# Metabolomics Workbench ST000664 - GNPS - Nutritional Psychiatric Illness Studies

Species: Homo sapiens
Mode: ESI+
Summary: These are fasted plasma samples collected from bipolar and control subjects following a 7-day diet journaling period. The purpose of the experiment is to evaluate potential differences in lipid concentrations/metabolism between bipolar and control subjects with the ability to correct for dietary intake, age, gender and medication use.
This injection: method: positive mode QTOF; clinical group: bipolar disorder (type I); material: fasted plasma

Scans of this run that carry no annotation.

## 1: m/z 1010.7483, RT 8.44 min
184.073 | 1324
815.694 | 1301
816.698 | 10000

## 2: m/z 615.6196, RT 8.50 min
313.274 | 2058
314.278 | 2142
341.305 | 1968
342.309 | 2471
578.677 | 345
579.532 | 723
580.534 | 10000
582.115 | 540
598.546 | 573

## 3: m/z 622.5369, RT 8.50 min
250.252 | 213
252.269 | 627
264.269 | 5898
282.279 | 968
574.590 | 362
586.589 | 1349
604.600 | 10000
622.537 | 416

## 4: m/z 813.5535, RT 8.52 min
184.074 | 10000
217.017 | 5204
264.268 | 531
265.271 | 349
615.629 | 525
619.521 | 8444
633.632 | 1373
795.682 | 3565
811.042 | 237
813.542 | 2642

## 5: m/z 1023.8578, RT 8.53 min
184.074 | 1154
725.089 | 414
725.592 | 5542
726.095 | 536
828.682 | 249
829.702 | 10000
878.674 | 215
1023.859 | 3762

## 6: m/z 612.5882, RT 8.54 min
264.268 | 3801
313.274 | 5054
339.292 | 4690
577.516 | 10000
594.609 | 475
595.545 | 797
595.601 | 237

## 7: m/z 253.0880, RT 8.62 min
59.064 | 4827
88.938 | 248
114.952 | 214
116.969 | 7085
134.979 | 706
152.989 | 262
195.038 | 10000
253.092 | 1044

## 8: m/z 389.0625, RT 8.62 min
116.968 | 2769
134.979 | 396
195.036 | 10000
371.053 | 2096
389.063 | 666

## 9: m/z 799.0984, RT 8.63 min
59.063 | 1746
184.075 | 381
217.018 | 5601
393.039 | 387
411.045 | 10000
587.059 | 728
605.070 | 2957
799.098 | 1782

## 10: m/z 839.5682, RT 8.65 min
184.073 | 683
217.018 | 3584
645.541 | 10000
645.608 | 259
655.616 | 582
656.624 | 2126
774.525 | 325
779.611 | 483
780.617 | 4571
837.671 | 399
839.574 | 7420

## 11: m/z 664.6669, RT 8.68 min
59.063 | 1268
266.277 | 155
267.285 | 136
278.281 | 540
279.287 | 1073
280.287 | 370
296.292 | 160
297.299 | 237
495.272 | 167
552.323 | 121
606.615 | 168
608.385 | 231
628.624 | 718
629.536 | 647
645.547 | 120
646.639 | 5210
647.550 | 380
664.669 | 10000

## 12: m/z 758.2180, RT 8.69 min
147.065 | 127
149.047 | 68
184.074 | 1163
207.032 | 140
221.085 | 358
266.999 | 98
281.051 | 1415
295.098 | 69
299.063 | 135
326.969 | 149
341.017 | 658
355.069 | 419
359.027 | 105
369.122 | 105
415.037 | 442
429.088 | 762
503.104 | 1022
758.216 | 10000

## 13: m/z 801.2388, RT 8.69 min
59.063 | 944
125.003 | 174
184.073 | 6198
217.017 | 392
218.020 | 178
219.020 | 179
411.040 | 294
412.043 | 454
412.059 | 156
413.056 | 522
589.028 | 257
783.672 | 152
799.064 | 205
801.246 | 10000

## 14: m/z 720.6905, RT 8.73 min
59.063 | 925
184.074 | 239
369.356 | 79
579.532 | 1581
605.571 | 50
619.531 | 54
635.542 | 84
644.635 | 333
662.679 | 55
703.473 | 110
718.397 | 75
720.693 | 10000

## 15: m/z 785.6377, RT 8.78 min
184.074 | 4610
185.076 | 294
267.269 | 118
341.303 | 357
359.316 | 471
427.257 | 549
602.531 | 161
681.585 | 189
703.562 | 134
725.560 | 100
767.639 | 370
768.551 | 168
785.644 | 10000

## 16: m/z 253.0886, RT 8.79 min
59.063 | 4485
88.938 | 230
114.953 | 245
116.969 | 7134
134.978 | 612
152.989 | 248
195.036 | 10000
253.089 | 1148

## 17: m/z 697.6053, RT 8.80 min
59.063 | 1250
147.113 | 269
161.133 | 262
176.150 | 210
179.181 | 282
220.207 | 235
243.214 | 263
293.211 | 986
294.210 | 427
311.218 | 526
312.221 | 354
369.351 | 5742
370.354 | 8369
582.541 | 608
618.625 | 262
680.418 | 220
680.561 | 1868
697.598 | 10000

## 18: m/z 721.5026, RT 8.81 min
59.062 | 645
184.068 | 282
185.077 | 84
265.264 | 50
314.276 | 55
348.301 | 116
369.356 | 268
370.347 | 195
370.378 | 60
451.211 | 307
579.509 | 166
579.527 | 124
579.564 | 199
580.532 | 1978
645.641 | 192
704.482 | 356
704.582 | 82
721.492 | 10000

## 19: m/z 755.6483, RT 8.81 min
59.063 | 872
295.192 | 132
323.228 | 208
369.339 | 95
379.257 | 225
468.366 | 143
482.410 | 253
635.483 | 305
635.514 | 526
670.628 | 213
693.429 | 130
695.486 | 674
695.518 | 1298
695.550 | 145
697.611 | 87
720.645 | 89
753.208 | 226
755.645 | 10000

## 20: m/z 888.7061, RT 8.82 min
59.063 | 670
184.072 | 299
195.037 | 2808
253.089 | 10000
429.369 | 229
647.567 | 435
694.673 | 1511
694.698 | 363
705.581 | 220
806.610 | 235
828.526 | 706
828.575 | 286
829.596 | 1008
829.643 | 349
830.655 | 747
830.705 | 1995
853.708 | 773

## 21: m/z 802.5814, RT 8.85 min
184.074 | 4826
185.076 | 459
247.064 | 243
267.267 | 1305
341.304 | 5762
359.311 | 8843
427.249 | 10000
483.388 | 2697
767.545 | 338
767.569 | 342
784.684 | 231
785.538 | 544
785.571 | 921
802.587 | 2551

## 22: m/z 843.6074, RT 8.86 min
59.063 | 376
184.073 | 7268
195.033 | 204
217.018 | 2113
218.020 | 583
647.550 | 231
648.557 | 1137
649.562 | 3125
663.515 | 174
723.538 | 641
724.554 | 270
747.514 | 205
785.580 | 499
825.720 | 686
843.601 | 10000

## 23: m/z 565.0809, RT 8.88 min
116.969 | 280
195.036 | 2411
268.951 | 246
310.995 | 545
329.007 | 1241
353.045 | 314
371.054 | 10000
565.083 | 825

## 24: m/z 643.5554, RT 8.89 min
267.268 | 247
268.271 | 209
341.303 | 6348
342.307 | 6338
606.614 | 269
607.563 | 794
608.565 | 10000
610.182 | 219
626.577 | 711

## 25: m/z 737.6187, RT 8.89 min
59.062 | 740
59.080 | 191
83.085 | 113
179.001 | 831
388.011 | 551
432.279 | 775
579.540 | 449
594.384 | 908
620.628 | 464
632.636 | 469
638.630 | 1726
650.652 | 792
702.579 | 1235
720.512 | 2477
720.561 | 500
720.590 | 167
737.618 | 10000

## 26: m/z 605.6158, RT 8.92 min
195.032 | 281
217.017 | 7394
264.268 | 982
267.273 | 329
411.044 | 10000
454.444 | 429
605.609 | 1487

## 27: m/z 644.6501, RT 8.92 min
341.305 | 1428
342.309 | 2776
343.312 | 1903
607.565 | 616
608.568 | 607
609.568 | 10000
627.582 | 469

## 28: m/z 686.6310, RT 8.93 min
59.063 | 1357
60.066 | 355
62.063 | 308
267.262 | 274
341.305 | 396
385.298 | 110
385.322 | 146
607.550 | 1161
607.567 | 269
607.609 | 184
608.566 | 1740
608.596 | 453
609.544 | 138
609.566 | 385
651.545 | 323
651.563 | 374
651.590 | 381
686.634 | 10000

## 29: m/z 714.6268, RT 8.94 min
267.271 | 550
341.305 | 1566
413.327 | 925
427.302 | 202
607.565 | 2046
608.568 | 573
648.560 | 210
679.580 | 10000
714.626 | 6206

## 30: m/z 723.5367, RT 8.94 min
323.226 | 2549
341.236 | 452
379.252 | 380
397.265 | 203
580.356 | 128
607.501 | 207
663.521 | 4287
681.540 | 116
706.502 | 1953
723.542 | 10000

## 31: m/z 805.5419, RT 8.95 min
184.073 | 1267
341.306 | 319
342.311 | 295
359.310 | 328
360.317 | 215
405.226 | 1805
423.239 | 383
429.249 | 728
430.241 | 298
622.488 | 249
647.556 | 348
745.523 | 10000
805.543 | 5474

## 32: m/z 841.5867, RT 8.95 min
184.074 | 321
217.018 | 5693
647.556 | 10000
783.573 | 313
841.583 | 7856

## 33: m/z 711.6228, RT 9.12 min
59.063 | 3278
60.066 | 155
480.414 | 131
635.674 | 453
676.603 | 208
694.445 | 158
711.622 | 10000

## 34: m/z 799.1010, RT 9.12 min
217.018 | 5112
393.041 | 305
411.045 | 10000
587.060 | 744
605.071 | 2681
781.088 | 333
799.099 | 2329

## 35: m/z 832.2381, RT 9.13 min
147.062 | 232
184.073 | 555
185.077 | 132
221.085 | 424
281.049 | 843
341.006 | 238
355.069 | 2742
415.028 | 184
429.081 | 389
503.090 | 116
503.111 | 362
520.437 | 118
577.124 | 215
600.498 | 158
649.506 | 256
814.049 | 184
815.199 | 184
832.235 | 10000

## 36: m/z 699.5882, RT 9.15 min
59.063 | 737
105.006 | 327
123.014 | 396
323.227 | 631
341.303 | 324
369.345 | 830
370.352 | 1495
375.288 | 631
426.379 | 362
429.301 | 584
447.253 | 464
579.535 | 7220
601.514 | 10000
619.518 | 639
643.469 | 2861
663.515 | 323
681.576 | 458
681.665 | 572

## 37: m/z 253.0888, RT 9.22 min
59.064 | 4731
88.938 | 272
114.953 | 239
116.969 | 7427
134.979 | 695
152.989 | 255
195.037 | 10000
253.092 | 1069

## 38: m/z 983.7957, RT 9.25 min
403.363 | 206
417.372 | 231
427.356 | 228
429.371 | 10000
430.372 | 370
445.366 | 3335
446.375 | 591
488.421 | 298
503.420 | 449
788.608 | 231
789.601 | 469
923.553 | 327
983.799 | 8257

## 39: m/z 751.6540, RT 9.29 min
59.063 | 1089
195.030 | 378
323.221 | 843
341.229 | 200
351.253 | 768
351.279 | 203
369.269 | 104
379.286 | 702
407.276 | 218
449.340 | 229
652.657 | 277
691.516 | 190
691.555 | 4104
691.599 | 95
734.531 | 586
751.644 | 10000

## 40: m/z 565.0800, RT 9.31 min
116.969 | 223
195.036 | 2290
268.951 | 281
310.993 | 489
329.008 | 1272
353.040 | 285
371.053 | 10000
565.082 | 993

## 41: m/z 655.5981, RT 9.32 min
59.065 | 4004
147.114 | 487
161.129 | 510
269.211 | 1154
315.281 | 357
369.352 | 4495
370.358 | 8711
582.238 | 242
620.584 | 1001
637.603 | 10000
637.630 | 507

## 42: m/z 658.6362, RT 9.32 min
360.352 | 1528
640.624 | 10000
658.639 | 1600

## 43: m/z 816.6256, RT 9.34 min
184.074 | 6273
185.076 | 737
337.241 | 986
696.590 | 2900
697.580 | 315
714.600 | 203
754.559 | 313
756.600 | 10000
757.604 | 1295
758.525 | 205
758.562 | 3630
798.690 | 230

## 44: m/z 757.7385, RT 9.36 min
59.062 | 150
83.087 | 197
100.114 | 2772
184.073 | 933
337.241 | 1061
338.241 | 1343
356.248 | 195
356.267 | 130
361.270 | 175
397.290 | 275
552.509 | 216
637.535 | 174
673.388 | 238
675.588 | 6236
697.583 | 2805
715.575 | 461
757.743 | 10000

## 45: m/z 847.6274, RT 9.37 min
59.063 | 536
116.968 | 644
184.074 | 735
185.078 | 205
195.037 | 10000
221.082 | 505
429.378 | 235
430.366 | 235
548.491 | 530
601.542 | 278
680.633 | 1209
787.582 | 212
787.612 | 741
788.581 | 212
788.612 | 424
788.648 | 212
789.601 | 954
830.252 | 435

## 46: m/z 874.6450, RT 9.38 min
184.069 | 246
195.037 | 344
217.017 | 4338
575.460 | 400
575.505 | 200
577.513 | 607
601.519 | 283
680.618 | 10000
815.608 | 238
816.698 | 453
874.653 | 8936

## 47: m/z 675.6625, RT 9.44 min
360.351 | 1709
640.626 | 10000
675.662 | 834

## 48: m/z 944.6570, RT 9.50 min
267.268 | 525
341.307 | 1616
359.314 | 3735
389.143 | 595
427.242 | 683
471.212 | 353
471.226 | 995
483.382 | 1885
485.248 | 345
553.289 | 466
553.307 | 725
567.477 | 213
569.330 | 10000
597.429 | 355
597.462 | 546
625.465 | 1345
909.611 | 1208
927.635 | 715

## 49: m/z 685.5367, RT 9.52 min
59.063 | 422
300.265 | 207
313.274 | 328
314.276 | 303
317.208 | 1733
341.305 | 595
342.310 | 300
369.358 | 548
370.347 | 533
370.363 | 563
383.354 | 530
384.324 | 201
384.357 | 327
412.380 | 381
650.614 | 10000
668.621 | 259

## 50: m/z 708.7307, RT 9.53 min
59.062 | 2305
149.133 | 97
154.075 | 99
161.134 | 708
243.203 | 373
268.187 | 392
295.225 | 685
367.332 | 153
367.348 | 229
369.350 | 3303
370.350 | 307
371.356 | 307
411.358 | 2759
648.539 | 203
649.555 | 1827
673.589 | 2896
703.667 | 423
708.730 | 10000

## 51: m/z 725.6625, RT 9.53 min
59.063 | 1085
100.114 | 189
101.114 | 179
195.029 | 165
412.351 | 128
441.418 | 99
452.380 | 201
524.470 | 144
542.480 | 293
542.509 | 165
564.532 | 75
666.478 | 508
666.506 | 122
690.610 | 83
707.663 | 168
707.706 | 440
707.725 | 84
725.655 | 10000

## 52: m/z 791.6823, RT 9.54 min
59.063 | 1182
184.089 | 105
195.032 | 142
518.427 | 118
546.459 | 181
548.462 | 242
548.495 | 303
576.482 | 186
578.500 | 498
606.554 | 191
648.547 | 396
648.567 | 396
648.580 | 264
732.553 | 140
757.546 | 142
773.540 | 288
774.667 | 360
791.676 | 10000

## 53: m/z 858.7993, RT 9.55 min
59.063 | 639
184.073 | 1792
195.035 | 489
313.271 | 535
339.285 | 490
545.465 | 602
547.467 | 10000
549.484 | 8207
573.490 | 873
575.503 | 3031
577.527 | 497
599.503 | 750
763.520 | 579
775.534 | 631
823.680 | 532
841.661 | 647
841.690 | 2932
858.794 | 7579

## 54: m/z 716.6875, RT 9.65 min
59.063 | 2900
133.099 | 280
184.072 | 82
575.526 | 146
601.514 | 149
681.600 | 159
681.625 | 952
698.658 | 963
698.682 | 321
699.563 | 321
699.587 | 482
716.688 | 10000

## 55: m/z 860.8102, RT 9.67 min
59.063 | 532
195.037 | 338
545.453 | 221
547.470 | 1448
549.484 | 1049
561.450 | 331
563.459 | 238
573.485 | 3613
575.498 | 3792
589.477 | 305
601.515 | 7363
603.523 | 321
603.544 | 285
784.756 | 243
843.702 | 1216
845.657 | 235
857.954 | 191
860.809 | 10000

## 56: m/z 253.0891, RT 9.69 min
59.063 | 4019
88.938 | 281
114.953 | 268
116.969 | 6812
134.978 | 619
152.991 | 236
195.037 | 10000
253.088 | 1307

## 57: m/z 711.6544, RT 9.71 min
59.062 | 8476
313.282 | 2484
343.225 | 2600
396.372 | 5587
413.377 | 4994
414.382 | 10000
647.060 | 1785
676.626 | 4564
693.684 | 4622
703.610 | 1861

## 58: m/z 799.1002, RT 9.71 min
217.018 | 6577
393.032 | 226
411.046 | 10000
542.479 | 249
587.053 | 510
605.072 | 2776
795.631 | 301
799.097 | 1962

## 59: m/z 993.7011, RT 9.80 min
116.967 | 677
152.989 | 208
195.036 | 10000
337.282 | 269
647.508 | 1214
647.534 | 352
648.504 | 2611
672.511 | 443
674.526 | 324
696.495 | 344
799.694 | 215
821.689 | 233
823.676 | 467
848.686 | 506
850.694 | 475
958.751 | 252
976.734 | 1169
993.699 | 6752

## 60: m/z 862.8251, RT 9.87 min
59.063 | 222
195.036 | 202
547.469 | 737
549.484 | 1012
563.463 | 575
575.501 | 10000
577.513 | 1182
589.481 | 295
603.530 | 5893
845.712 | 545
862.823 | 5061
